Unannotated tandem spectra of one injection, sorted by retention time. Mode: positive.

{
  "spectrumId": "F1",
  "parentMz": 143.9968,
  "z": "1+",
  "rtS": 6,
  "x": [62.9294, 84.9598, 97.0076, 102.9480, 102.9702, 120.0235, 120.9807, 121.9661, 122.0192],
  "intensity": [4, 100, 8, 4, 18, 32, 6, 17, 39]
}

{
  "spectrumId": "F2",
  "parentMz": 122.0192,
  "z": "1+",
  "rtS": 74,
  "x": [55.0129, 60.9869, 62.9294, 78.9972, 80.9447, 84.9599, 97.0078, 99.0031, 104.0085, 116.9664, 122.0192],
  "intensity": [1, 2, 9, 4, 2, 3, 19, 2, 2, 3, 100]
}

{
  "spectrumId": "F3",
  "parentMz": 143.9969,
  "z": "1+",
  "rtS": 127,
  "x": [62.9294, 78.9974, 84.9598, 97.0076, 102.0130, 102.9702, 103.9553, 120.0236, 120.9806, 121.9661, 122.0192],
  "intensity": [6, 5, 100, 18, 4, 17, 5, 51, 5, 36, 54]
}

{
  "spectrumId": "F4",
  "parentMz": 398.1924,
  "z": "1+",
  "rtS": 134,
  "x": [83.0604, 334.1750, 352.1862, 353.1914, 398.1909],
  "intensity": [6, 23, 58, 10, 100]
}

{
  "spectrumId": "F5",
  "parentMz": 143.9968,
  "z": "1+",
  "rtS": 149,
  "x": [62.9294, 84.9597, 97.0076, 102.0130, 102.9702, 103.9553, 120.0235, 120.9807, 121.9660, 122.0191],
  "intensity": [9, 100, 19, 7, 19, 7, 70, 8, 64, 65]
}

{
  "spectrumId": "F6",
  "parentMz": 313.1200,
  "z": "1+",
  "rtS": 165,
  "x": [55.0016, 126.0549, 146.0598, 184.0616, 188.0706, 289.3382, 313.1176],
  "intensity": [12, 100, 25, 16, 18, 16, 74]
}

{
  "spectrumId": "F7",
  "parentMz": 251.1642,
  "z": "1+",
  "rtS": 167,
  "x": [122.9154, 150.1273, 233.1512],
  "intensity": [84, 100, 88]
}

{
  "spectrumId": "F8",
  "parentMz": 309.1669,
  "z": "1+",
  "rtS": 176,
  "x": [74.9370, 267.1574, 309.1670],
  "intensity": [4, 5, 100]
}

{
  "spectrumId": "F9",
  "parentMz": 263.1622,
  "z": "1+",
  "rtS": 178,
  "x": [54.9626, 70.0654, 120.8701, 240.0605, 263.1605],
  "intensity": [3, 4, 3, 7, 100]
}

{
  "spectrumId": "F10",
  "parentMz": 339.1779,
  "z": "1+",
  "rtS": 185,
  "x": [64.0631, 144.9768, 207.0326, 208.0603, 234.1347, 339.1770],
  "intensity": [5, 5, 7, 11, 5, 100]
}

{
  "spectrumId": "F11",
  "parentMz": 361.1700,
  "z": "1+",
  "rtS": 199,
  "x": [83.0157, 95.0498, 191.8178, 204.0635, 311.9723, 314.8216, 361.1729],
  "intensity": [6, 7, 6, 58, 7, 7, 100]
}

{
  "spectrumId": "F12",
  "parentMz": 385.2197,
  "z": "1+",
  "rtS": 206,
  "x": [65.0440, 367.2104, 385.2195],
  "intensity": [2, 4, 100]
}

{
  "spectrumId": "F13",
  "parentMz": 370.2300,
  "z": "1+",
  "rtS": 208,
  "x": [57.9626, 59.9423, 120.0887, 133.8851, 324.8823, 370.2294],
  "intensity": [8, 9, 12, 11, 15, 100]
}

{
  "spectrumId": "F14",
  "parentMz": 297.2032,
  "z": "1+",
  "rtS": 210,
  "x": [88.9588, 116.0911, 211.2236, 232.9279, 241.1882, 250.9388, 297.2044],
  "intensity": [3, 3, 4, 27, 4, 15, 100]
}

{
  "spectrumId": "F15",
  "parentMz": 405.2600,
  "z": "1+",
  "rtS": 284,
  "x": [62.8862, 86.9269, 125.0813, 137.0454, 155.0056, 280.2981, 330.1037, 345.2232, 405.2613],
  "intensity": [3, 3, 4, 19, 4, 4, 4, 7, 100]
}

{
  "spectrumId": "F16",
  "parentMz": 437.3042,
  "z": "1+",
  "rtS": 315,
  "x": [81.0700, 95.0856, 107.0853, 109.1013, 119.0852, 121.1014, 123.0803, 133.1015, 135.1166, 145.1010, 147.1164, 149.1330, 157.1013, 159.1167, 161.0960, 161.1330, 163.1481, 171.1173, 173.1326, 175.1485, 185.1324, 187.1482, 189.1276, 189.1633, 191.1429, 199.1480, 201.1633, 203.1426, 211.1465, 215.1432, 227.1787, 231.1384, 233.1532, 391.3004, 419.2939, 437.3096],
  "intensity": [12, 55, 28, 13, 59, 11, 10, 14, 11, 52, 38, 11, 30, 55, 30, 47, 26, 24, 53, 33, 95, 100, 31, 12, 67, 45, 37, 14, 11, 13, 13, 14, 57, 34, 24, 97]
}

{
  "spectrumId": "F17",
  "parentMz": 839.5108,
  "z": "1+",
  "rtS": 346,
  "x": [409.1815, 411.1983, 412.2014, 427.1924, 429.2085, 430.2146, 447.2198],
  "intensity": [19, 100, 12, 15, 93, 12, 11]
}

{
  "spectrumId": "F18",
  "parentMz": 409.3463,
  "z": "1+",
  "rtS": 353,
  "x": [67.0546, 81.0700, 93.0699, 95.0855, 105.0696, 107.0856, 109.1011, 119.0856, 121.1011, 123.1169, 131.0855, 133.1012, 135.1167, 145.1009, 147.1167, 149.1322, 157.1016, 159.1171, 161.1325, 163.1483, 171.1170, 173.1326, 175.1477, 177.1637, 187.1479, 189.1641, 191.1793, 199.1484, 201.1635, 203.1788, 213.1629, 215.1799, 227.1794, 229.1948, 391.3373, 409.3489],
  "intensity": [7, 45, 29, 81, 29, 47, 51, 52, 45, 16, 13, 32, 32, 40, 31, 39, 7, 39, 32, 22, 7, 31, 29, 26, 26, 24, 18, 7, 54, 23, 7, 23, 13, 6, 7, 100]
}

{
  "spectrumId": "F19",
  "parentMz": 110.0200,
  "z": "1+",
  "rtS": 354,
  "x": [67.0546, 77.9990, 87.0041, 96.0093],
  "intensity": [8, 12, 100, 10]
}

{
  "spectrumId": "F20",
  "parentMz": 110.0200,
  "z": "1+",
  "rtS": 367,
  "x": [67.0546, 69.0451, 77.9990, 87.0041, 96.0093],
  "intensity": [10, 4, 11, 100, 11]
}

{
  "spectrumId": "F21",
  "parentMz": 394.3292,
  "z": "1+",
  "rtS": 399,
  "x": [56.0266, 57.0346, 117.1305, 136.0688, 155.0104, 224.7394, 224.9373, 352.2814, 353.2849, 391.7805, 394.3291],
  "intensity": [6, 6, 7, 8, 31, 9, 8, 17, 14, 9, 100]
}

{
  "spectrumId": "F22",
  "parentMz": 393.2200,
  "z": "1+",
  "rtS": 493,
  "x": [307.1347, 309.1502, 311.1659, 327.1620, 329.1768, 330.1801, 347.1873],
  "intensity": [17, 27, 21, 13, 100, 12, 40]
}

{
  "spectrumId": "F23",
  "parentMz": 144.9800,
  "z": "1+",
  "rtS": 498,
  "x": [62.9294, 103.9555, 121.9661, 144.9819],
  "intensity": [20, 12, 100, 5]
}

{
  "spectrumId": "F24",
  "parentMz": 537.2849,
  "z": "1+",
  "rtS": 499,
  "x": [94.8859, 261.0146, 281.2939, 282.2779, 299.3060, 437.2674, 440.9279, 449.2324, 463.2469, 537.2846],
  "intensity": [4, 4, 16, 38, 8, 5, 5, 6, 5, 100]
}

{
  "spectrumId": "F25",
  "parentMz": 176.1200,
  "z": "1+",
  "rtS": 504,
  "x": [75.0795, 75.9728, 83.0610, 89.0591, 112.9436, 121.1012, 127.9717, 135.0441, 136.0986, 153.9362, 176.1182],
  "intensity": [5, 5, 5, 6, 5, 6, 6, 13, 7, 9, 100]
}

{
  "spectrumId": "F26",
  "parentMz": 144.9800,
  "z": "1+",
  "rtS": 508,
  "x": [62.9294, 103.9555, 121.9661, 144.9819],
  "intensity": [20, 13, 100, 5]
}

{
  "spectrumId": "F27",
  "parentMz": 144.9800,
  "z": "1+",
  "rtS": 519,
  "x": [62.9294, 103.9555, 121.9661, 144.9820],
  "intensity": [20, 13, 100, 5]
}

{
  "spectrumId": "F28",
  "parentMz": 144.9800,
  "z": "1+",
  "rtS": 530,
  "x": [62.9294, 103.9555, 121.9661, 144.9821],
  "intensity": [20, 14, 100, 5]
}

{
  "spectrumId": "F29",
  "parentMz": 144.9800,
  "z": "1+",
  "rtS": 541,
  "x": [62.9294, 103.9555, 121.9661, 144.9821],
  "intensity": [20, 12, 100, 5]
}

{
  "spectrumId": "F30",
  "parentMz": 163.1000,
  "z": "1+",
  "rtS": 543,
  "x": [71.9295, 72.9374, 90.9476, 113.9636, 122.0712, 123.0789, 131.9743, 163.0977],
  "intensity": [3, 19, 8, 67, 10, 3, 25, 100]
}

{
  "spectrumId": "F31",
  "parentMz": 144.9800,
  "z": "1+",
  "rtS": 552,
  "x": [62.9294, 103.9555, 121.9661, 144.9819],
  "intensity": [19, 13, 100, 5]
}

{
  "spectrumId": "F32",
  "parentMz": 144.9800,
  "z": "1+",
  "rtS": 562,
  "x": [62.9294, 103.9555, 121.9661, 144.9823],
  "intensity": [17, 13, 100, 5]
}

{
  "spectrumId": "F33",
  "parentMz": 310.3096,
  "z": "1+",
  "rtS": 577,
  "x": [63.9058, 70.0111, 75.0769, 82.9032, 85.0641, 142.9551, 160.9654, 244.9805, 246.9771, 264.9877, 269.9945, 310.3088],
  "intensity": [5, 6, 5, 5, 5, 9, 7, 9, 80, 39, 5, 100]
}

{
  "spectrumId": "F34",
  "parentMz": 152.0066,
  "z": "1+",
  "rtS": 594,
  "x": [64.0610, 88.0044, 89.0020, 97.0099, 111.0205, 115.9639, 133.9740, 142.0636],
  "intensity": [11, 100, 13, 27, 13, 19, 12, 12]
}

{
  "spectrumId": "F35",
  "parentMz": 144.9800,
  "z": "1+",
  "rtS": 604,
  "x": [62.9294, 103.9554, 121.9660, 144.9821],
  "intensity": [15, 11, 100, 5]
}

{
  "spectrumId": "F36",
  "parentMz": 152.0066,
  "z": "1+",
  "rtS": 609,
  "x": [76.9282, 80.8761, 88.0042, 89.0021, 97.0095, 100.0141, 102.0364, 111.0206, 115.9640],
  "intensity": [10, 11, 100, 15, 59, 13, 14, 15, 24]
}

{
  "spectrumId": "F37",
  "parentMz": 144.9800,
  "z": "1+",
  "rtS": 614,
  "x": [62.9294, 103.9555, 121.9661],
  "intensity": [21, 11, 100]
}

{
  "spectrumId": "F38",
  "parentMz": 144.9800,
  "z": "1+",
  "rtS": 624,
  "x": [62.9294, 103.9555, 121.9661, 144.9825],
  "intensity": [17, 13, 100, 4]
}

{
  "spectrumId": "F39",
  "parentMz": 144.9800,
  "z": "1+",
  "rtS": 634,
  "x": [62.9294, 103.9555, 121.9661],
  "intensity": [21, 15, 100]
}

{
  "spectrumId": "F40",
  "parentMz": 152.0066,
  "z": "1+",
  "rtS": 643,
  "x": [78.9991, 88.0042, 88.9223, 89.0020, 97.0094, 98.0076, 100.0136, 111.0204, 111.0555, 115.9640, 133.9743],
  "intensity": [6, 100, 6, 13, 49, 9, 10, 28, 11, 12, 11]
}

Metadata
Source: Rattus
MS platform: Q Exactive
Preparation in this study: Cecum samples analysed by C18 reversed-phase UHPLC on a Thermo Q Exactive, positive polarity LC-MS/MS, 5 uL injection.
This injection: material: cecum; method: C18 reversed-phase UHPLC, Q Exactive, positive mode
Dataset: SEED - Rat Cecum
